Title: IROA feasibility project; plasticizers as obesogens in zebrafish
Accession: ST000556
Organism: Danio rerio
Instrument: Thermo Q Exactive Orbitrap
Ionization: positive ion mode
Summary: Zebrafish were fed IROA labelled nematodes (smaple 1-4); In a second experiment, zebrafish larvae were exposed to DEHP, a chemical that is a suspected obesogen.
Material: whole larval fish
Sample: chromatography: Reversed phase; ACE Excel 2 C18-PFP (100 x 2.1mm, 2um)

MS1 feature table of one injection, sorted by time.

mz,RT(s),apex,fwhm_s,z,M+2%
494.174,890,5.0e4,3,1,29
224.062,890,4.9e4,3,-,-
336.309,890,2.5e5,3,1,-
341.265,890,1.3e5,3,1,-
85.076,890,9.3e4,1,-,-
319.283,890,1.4e5,3,1,-
84.058,891,4.7e4,1,-,-
210.221,892,4.4e4,3,1,-
377.324,892,2.0e5,7,1,4
399.308,892,1.9e5,6,1,-
850.252,892,4.9e4,29,-,-
88.076,894,1.4e5,15,-,-
238.198,894,8.3e4,5,-,-
81.520,894,6.7e4,4,-,-
329.210,894,4.7e4,3,-,-
84.058,894,4.5e4,2,-,-
81.521,896,5.7e4,1,-,-
84.058,896,4.9e4,2,-,-
334.303,896,4.6e4,7,-,-
297.239,897,1.6e5,3,1,-
275.258,897,2.0e5,3,1,-
292.283,897,1.0e5,3,1,-
333.299,897,2.2e5,7,-,-
151.096,897,5.9e4,10,-,-
81.521,898,5.8e4,5,-,-
355.280,898,1.9e5,8,-,-
299.256,898,1.2e5,3,1,-
339.289,899,6.3e4,4,1,-
261.184,900,7.2e4,3,1,-
357.300,900,7.0e4,74,-,-
84.058,900,4.8e4,4,-,-
84.058,902,4.7e4,2,-,-
199.169,903,2.7e5,3,1,-
111.117,903,1.5e5,3,1,-
309.203,903,4.3e4,3,-,-
403.231,903,1.3e5,3,1,-
425.216,903,5.5e4,2,1,-
84.058,904,4.6e4,3,-,-
311.255,904,1.2e5,7,-,-
85.076,904,9.5e4,1,-,-
